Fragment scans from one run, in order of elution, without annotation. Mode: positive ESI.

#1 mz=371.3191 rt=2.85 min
55.0568   4
59.0637   26
74.0975   2
88.1151   14
111.0442   16
129.0552   22
147.0694   3
250.9520   12
259.1822   23
266.9916   6
268.2552   2
294.2036   2
310.3083   100
353.2895   2
353.3563   3
354.3480   34
354.3819   5
355.0719   19
371.3215   12

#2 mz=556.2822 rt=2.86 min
107.0504   2
159.0802   17
175.0150   4
231.0775   4
357.0657   3
373.1036   4
483.1917   9
539.2563   100
556.2811   12

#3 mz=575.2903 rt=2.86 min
223.0518   4
271.2026   6
279.1147   6
321.0260   6
335.1776   15
377.0910   18
433.1550   100
575.2961   36

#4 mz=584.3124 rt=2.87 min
107.0465   2
131.0503   3
159.0809   14
175.0144   3
199.1122   2
199.1437   4
219.1713   2
231.0820   9
244.1856   1
253.1205   4
371.2204   7
483.1909   14
539.2528   70
549.4515   2
584.3124   100

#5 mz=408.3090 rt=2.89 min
81.0206   12
94.0283   5
136.0736   3
149.0236   11
150.0883   5
164.1043   6
167.0321   2
178.1194   8
192.1355   7
206.1514   10
220.1656   8
221.1740   64
222.1816   6
248.1614   5
249.1688   5
250.1770   100
266.1721   38
278.2088   3
362.3025   25
391.2839   9
406.2917   25
408.3068   68

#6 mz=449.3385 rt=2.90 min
59.0635   68
386.3381   3
414.2816   5
432.2224   1
432.3055   3
449.3361   100

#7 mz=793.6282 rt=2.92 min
220.1667   3
221.1747   30
222.1818   4
249.1697   2
250.1776   29
266.1722   14
362.3018   13
406.2928   11
408.3070   100
793.6248   41

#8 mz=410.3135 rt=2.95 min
81.0185   8
149.0245   7
150.0259   4
164.1066   4
165.1137   4
178.1208   9
206.1494   6
221.1731   24
222.1788   36
223.1821   22
250.1767   33
251.1793   37
252.1836   33
266.1774   6
267.1783   15
268.1804   14
363.3045   4
364.3114   21
393.2933   15
393.3199   4
408.3008   21
410.3156   100

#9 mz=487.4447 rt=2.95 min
100.1138   3
101.0715   2
101.1099   5
102.1291   100
173.1318   2
228.1954   2
244.1898   4
487.4430   75

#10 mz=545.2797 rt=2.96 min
165.0312   3
183.0413   14
229.0022   30
327.1716   2
379.1071   11
435.1696   100
485.2975   2
545.2784   52

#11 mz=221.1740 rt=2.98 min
62.9828   14
83.0020   18
100.9793   13
111.0851   19
133.1010   5
143.0161   8
143.0506   100
161.0212   17
161.0991   28
164.0992   23
179.0462   12
203.0777   9
203.1090   22
203.1464   38

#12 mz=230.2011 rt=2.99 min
55.0626   5
67.0571   6
81.0725   7
95.0881   8
97.1027   5
109.1056   9
121.0940   8
167.1452   5
175.1427   13
177.0922   12
177.1560   22
193.1562   5
195.1017   14
195.1351   10
195.1455   4
195.1599   5
210.1900   6
212.1363   12
213.1140   20
213.1465   12
213.1761   28
230.2017   100

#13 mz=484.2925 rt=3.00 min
58.0689   6
97.0741   9
99.0932   25
224.0936   10
234.1181   5
236.1292   26
244.1934   7
264.1275   16
266.1458   69
282.1371   37
296.1533   44
298.1804   6
312.1450   16
323.2240   35
325.1535   9
326.1617   100
342.1551   41
383.2529   14
404.3468   5
410.2887   5
424.2759   15
484.2998   61

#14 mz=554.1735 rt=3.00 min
169.1068   4
207.0295   8
223.0642   24
266.9986   16
281.0485   21
297.0842   11
341.0075   4
355.0675   58
371.0714   3
371.1010   100
387.1976   2
408.2988   9
420.1849   2
445.1035   5
503.1336   6
519.1310   10
537.1423   11
537.1586   7
537.4267   3
554.1747   28

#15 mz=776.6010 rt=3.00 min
113.1329   5
149.0233   23
167.0330   9
173.1300   3
209.1595   2
233.1998   3
244.1910   10
249.1958   3
261.1497   4
279.1581   11
386.3214   4
391.2841   100
391.3311   9
634.4735   3
776.6034   26

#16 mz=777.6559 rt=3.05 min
149.0234   37
150.0282   6
167.0309   13
204.1922   10
205.2003   8
219.1730   10
233.1944   8
234.2029   33
244.1890   14
250.1987   18
261.1501   8
279.1583   14
280.1638   9
346.3269   7
386.3270   7
390.3183   7
391.2829   100
392.2864   95
392.3338   44
635.4622   5
717.5327   5
760.4493   5

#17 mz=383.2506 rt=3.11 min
323.2253   100
341.2332   3
383.2522   39

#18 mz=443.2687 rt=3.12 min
309.2112   40
323.2255   100
341.2356   3
383.2464   25
443.2654   42

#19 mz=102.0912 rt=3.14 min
58.0686   13
60.0480   100
60.0850   14
61.0688   2
72.0848   5
74.0996   12
84.0835   4
102.0931   62

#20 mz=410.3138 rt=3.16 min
81.0190   12
94.0272   4
164.1041   4
165.1093   4
206.1532   5
207.1541   5
220.1673   5
221.1740   36
222.1782   45
223.1813   29
249.1680   5
250.1767   31
251.1819   46
252.1835   44
266.1715   9
267.1762   14
268.1785   15
296.1726   5
350.3035   11
364.3104   28
393.2921   7
410.3145   100

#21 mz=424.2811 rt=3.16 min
96.9937   4
222.1252   5
236.1423   2
237.1486   58
265.1450   4
265.1829   2
266.1520   14
282.1481   2
310.1410   3
323.2261   72
341.2401   2
364.2530   3
378.2774   3
383.2458   10
424.2828   100

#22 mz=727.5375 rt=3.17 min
309.2103   10
323.2270   12
383.2489   7
443.2664   21
607.4981   16
667.5171   100
727.5394   12

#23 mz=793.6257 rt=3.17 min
81.0204   3
206.1522   4
220.1680   10
221.1758   61
222.1833   6
248.1631   2
249.1697   7
250.1788   49
266.1737   24
294.1691   7
334.3095   3
362.3046   25
408.3092   100
793.6271   51

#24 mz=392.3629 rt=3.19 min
57.0735   3
59.0642   6
71.0875   4
148.1318   2
149.0235   100
150.0267   49
162.1472   3
167.0332   14
168.0375   7
190.1781   3
204.1934   19
205.1999   6
206.2104   4
232.1870   3
233.1973   5
234.2037   75
250.1986   16
262.1532   3
279.1555   3
280.1637   8
346.3293   5
351.3085   8

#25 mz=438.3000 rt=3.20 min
113.0005   11
169.0261   64
239.1444   2
421.2703   100
421.3470   2
438.2964   27

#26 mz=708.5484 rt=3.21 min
266.1437   11
282.1379   13
312.1526   5
323.1842   10
323.2274   64
323.3159   5
383.2531   7
408.3041   6
520.3948   28
522.4231   6
550.4093   100
566.4069   34
566.4294   7
568.4357   5
607.4984   66
634.5137   5
648.3901   5
664.4724   4
667.5320   22
690.3793   7
691.5322   5
708.5548   7

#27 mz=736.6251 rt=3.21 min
190.1815   5
204.1923   14
205.2016   9
221.1697   3
228.1996   4
233.1984   5
234.2051   43
250.1968   29
318.3372   5
351.1983   6
351.2320   4
351.2776   6
351.3076   12
362.2903   4
392.3327   15
392.3524   8
408.3062   13
409.3134   6
637.3347   9
637.3491   9
719.6015   6
736.6267   100

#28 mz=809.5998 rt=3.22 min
237.1489   21
266.1537   4
424.2830   100
689.4874   3
809.6005   23

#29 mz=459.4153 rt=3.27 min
74.0984   55
399.2606   1
399.2883   3
459.4138   100

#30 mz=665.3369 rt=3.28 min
147.1185   3
203.1800   5
212.0662   17
219.1720   3
351.0384   100
407.1011   64
430.2385   9
550.4816   3
553.2110   9
609.2725   98
648.4095   18
665.3394   55

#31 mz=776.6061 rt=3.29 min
113.1344   3
149.0224   24
167.0332   8
228.1970   2
244.1935   2
261.1496   5
279.1588   10
356.2935   4
391.2841   100
408.3068   3
659.3353   2
716.4763   2

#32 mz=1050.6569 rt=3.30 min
226.1800   3
228.1964   7
244.1886   5
259.1668   3
351.0385   13
407.0865   4
407.1011   14
413.2673   40
414.2666   29
609.2618   17
659.2880   20
659.3127   73
660.2441   5
660.2778   14
660.3238   96
724.3693   5
724.4073   11
864.6475   4
921.4945   3
957.6581   4
997.5846   4
1050.6630   100

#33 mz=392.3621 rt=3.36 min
57.0747   2
59.0640   5
71.0879   3
113.1330   3
121.0306   2
149.0235   100
150.0266   49
167.0337   12
168.0373   6
262.1531   2
279.1606   3
280.1609   9
392.3596   7

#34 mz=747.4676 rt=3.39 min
163.1107   4
177.0913   4
276.0966   14
294.1098   5
382.1401   5
400.1537   4
438.1981   13
456.2127   5
488.1845   3
506.1909   33
544.2458   8
562.2538   40
600.3038   10
618.3133   100
674.3796   42
730.4387   24
747.4662   69

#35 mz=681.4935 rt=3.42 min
57.0742   1
89.0585   1
133.0844   2
291.1972   2
413.2726   1
446.2508   1
496.2669   1
546.8264   3
547.2298   1
551.3374   3
552.3404   3
608.4377   1
619.2164   3
620.2336   1
621.3273   2
664.4099   2
664.4496   20
672.9512   2
672.9796   2
673.0024   3
679.2962   1
681.4920   100

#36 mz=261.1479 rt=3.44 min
74.0974   3
98.9760   100
99.9774   27
116.9926   3
140.0000   30
141.0036   9
141.0407   4
142.0818   4
158.9962   25
159.0324   24
159.9985   18
160.0326   14
201.0336   14
201.0530   5
201.0624   23
202.1849   9
220.1148   7
226.1624   10
226.1808   10
243.0190   10
244.1170   3
244.1446   5

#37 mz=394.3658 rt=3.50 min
67.0563   4
81.0734   6
84.0804   4
85.1015   2
88.1156   4
95.0882   4
102.0927   2
133.0887   4
135.1186   3
149.0213   9
150.0269   9
150.0393   2
151.0278   24
169.0399   3
195.1227   7
219.1485   6
352.1852   2
359.2646   4
376.3666   3
377.3015   4
377.3351   68
394.3635   100

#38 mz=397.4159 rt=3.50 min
88.0776   8
88.1134   100
397.4147   24

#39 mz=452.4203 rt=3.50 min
59.0599   10
133.0822   8
163.1349   8
177.1146   5
239.1512   32
310.3147   6
332.2788   14
337.2857   5
343.2908   4
348.2549   11
350.2926   7
374.2857   8
389.3095   6
392.2984   100
392.3621   6
393.3048   13
411.2486   22
417.3276   15
417.3607   7
435.1957   5
435.3488   28
435.3816   22

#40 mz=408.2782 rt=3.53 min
71.0877   3
113.1346   2
149.0233   100
167.0339   16
261.1498   4
279.1590   12
346.2445   3
348.2573   28
391.2841   70
408.2785   49

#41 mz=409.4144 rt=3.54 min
57.0720   3
83.0867   3
100.1133   57
113.1332   3
114.1345   2
149.0233   87
150.0271   44
167.0350   14
168.0361   10
221.1789   3
251.1799   5
262.1506   4
279.1559   6
280.1598   8
280.1788   2
338.2541   3
347.2524   3
349.2612   31
392.2893   100
409.4132   34

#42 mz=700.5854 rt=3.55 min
113.1339   3
149.0221   24
167.0349   8
261.1481   6
279.1584   11
391.2849   100
659.2903   2
700.5900   5

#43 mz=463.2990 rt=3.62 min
104.9928   9
329.2398   8
381.2958   100
403.2802   25
445.3768   5
463.2987   45

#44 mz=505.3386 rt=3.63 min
59.0646   15
59.0854   1
89.0589   3
115.0903   1
133.0612   1
133.0871   4
141.1617   1
177.1106   3
188.1531   1
199.1303   2
221.1355   2
297.3093   1
362.2235   4
371.1689   1
381.3141   1
459.2737   1
488.2841   2
488.3646   4
488.3809   2
496.8758   20
503.3106   4
505.3402   100

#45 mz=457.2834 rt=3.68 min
289.0974   1
323.2260   67
337.2403   7
341.2448   2
345.1643   5
397.2716   20
401.2238   17
416.2709   2
457.2843   100

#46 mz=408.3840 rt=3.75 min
71.0874   3
113.1328   3
149.0229   100
167.0341   14
261.1491   4
279.1598   10
391.2852   74
391.3535   4
408.3811   8

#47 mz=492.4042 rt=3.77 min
88.1149   3
100.1123   3
101.1094   2
102.1276   100
149.0241   5
157.0979   6
251.0460   6
279.1527   2
307.1092   13
358.3079   4
363.1689   35
374.2714   5
391.2856   2
419.2353   23
432.2299   3
434.2893   3
457.3440   2
475.2992   50
492.4035   61

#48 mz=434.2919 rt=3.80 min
120.0889   3
147.1199   2
228.9874   2
262.1518   2
276.1729   4
294.2017   2
372.2433   4
372.2674   3
374.2708   83
381.3011   3
392.2930   2
399.2409   3
399.3170   3
399.3346   2
417.1595   29
417.2162   8
417.2931   2
417.3559   7
434.2923   100

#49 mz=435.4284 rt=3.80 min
83.0860   8
100.1132   100
183.0442   3
229.0028   7
373.2429   16
374.2729   14
375.2804   53
379.0927   13
382.2953   6
418.1633   9
418.2566   4
418.3706   6
435.4313   61

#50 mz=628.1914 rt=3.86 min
207.0312   4
223.0628   22
241.0730   4
266.9985   15
281.0499   16
297.0841   7
341.0174   15
355.0692   79
371.1009   100
429.0881   13
445.1201   25
593.1588   7
611.1660   5
611.3068   2
628.1926   76

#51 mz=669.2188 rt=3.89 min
59.0624   15
219.1742   100
279.0894   6
358.3121   2
540.3204   5
596.3657   30
652.3643   4
669.2225   99

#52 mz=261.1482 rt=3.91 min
59.0643   5
88.1141   5
88.1212   4
95.0484   6
98.9771   100
99.9809   29
139.0754   4
139.9941   5
140.0062   17
140.9881   7
141.0010   33
147.1200   8
158.9974   40
159.0300   24
159.9989   47
173.1360   8
200.0255   6
201.0248   25
201.0652   32
220.0644   12
244.1084   50
244.2011   3

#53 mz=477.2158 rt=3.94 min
59.0600   8
59.0688   11
87.0970   3
117.0073   6
147.0207   3
165.0305   31
178.1145   2
183.0409   25
219.1738   4
229.0007   54
271.0562   3
310.9879   5
335.1638   14
361.0850   3
379.1024   19
417.1484   12
417.1650   20
435.1678   100
460.2854   38
460.3905   4
477.2190   81

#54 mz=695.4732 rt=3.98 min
59.0641   7
184.0707   4
219.1756   72
242.1185   6
305.1646   2
460.2852   4
489.1914   4
580.5368   92
608.4689   4
622.3786   2
622.4005   3
635.2070   2
635.3462   2
678.4412   13
678.4686   15
678.5159   4
695.4745   100

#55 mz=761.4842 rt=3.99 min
179.1064   5
219.1742   83
688.3956   4
744.4580   11
761.4832   100

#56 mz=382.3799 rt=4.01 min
59.0628   100
88.1109   6
365.2206   3
365.3410   2
382.3774   69

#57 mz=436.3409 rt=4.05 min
81.0212   5
136.0746   3
149.0231   17
150.0890   3
164.1036   3
167.0335   4
178.1215   3
192.1371   5
206.1502   5
234.1803   4
248.1995   7
249.2056   47
250.2137   5
261.1497   3
277.1992   4
278.2085   49
279.1629   4
294.2032   17
322.1989   6
390.3319   14
391.2835   21
436.3371   100

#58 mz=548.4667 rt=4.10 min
59.0631   1
88.1126   32
118.1235   1
119.0845   10
133.0625   4
158.1159   3
263.1243   3
307.1111   4
313.2347   3
383.3315   10
397.1997   10
443.3548   2
451.3596   1
461.3893   2
489.2422   2
505.3669   2
531.2198   3
531.2681   54
531.3230   3
548.4635   100

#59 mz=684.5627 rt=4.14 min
120.0909   1
133.0868   2
134.0697   1
177.1143   2
184.0756   1
219.1733   3
220.1767   3
341.3449   3
413.1847   1
415.2578   2
532.2790   1
533.2767   3
611.3781   2
624.3176   2
643.2592   1
643.2749   1
643.2946   4
667.3503   7
667.4188   1
667.4421   2
667.5322   17
684.5579   100

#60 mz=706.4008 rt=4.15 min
88.0748   1
88.1133   16
184.0746   5
547.4676   1
565.4746   1
646.2925   1
689.3568   1
706.3961   100

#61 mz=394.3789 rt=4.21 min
59.0633   65
59.0856   2
71.0881   2
88.1122   4
133.0846   2
149.0237   15
150.0284   8
151.0263   20
152.0328   6
195.1191   3
195.1291   10
281.1625   3
359.1753   2
359.2235   4
359.2984   6
377.3059   5
377.3227   14
377.3396   3
394.3784   100

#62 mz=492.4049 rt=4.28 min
60.0834   3
74.1001   2
88.1135   19
100.1137   3
101.1096   5
102.1283   92
149.0197   3
175.1162   2
251.0472   10
307.1117   17
334.3058   6
363.1710   39
369.0142   2
391.2738   5
391.2899   2
391.3324   2
411.0979   2
419.2338   30
462.3003   3
475.2973   54
475.3372   4
492.4001   100

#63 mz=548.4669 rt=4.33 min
88.1137   18
119.0862   4
180.9784   3
181.0849   6
360.3216   21
390.3200   2
390.3354   8
447.3863   2
458.2907   100
476.3073   8
513.4033   4
513.4246   5
518.2457   2
518.3132   16
531.2712   22
548.4686   62

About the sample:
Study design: Glioblastoma stem-like cells (GSC 8-11) were transduced with lentiviral shRNA against ACADM (two hairpins) or a scrambled control to see how lipid levels change when ACADM is knocked down. Each sample was split into four replicates for lipidomics.
Run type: pooled QC
Study: Metabolomics Workbench ST000819 - GNPS - Looking for changes in lipid levels with knock out of ACADM (shACADM) (part II)
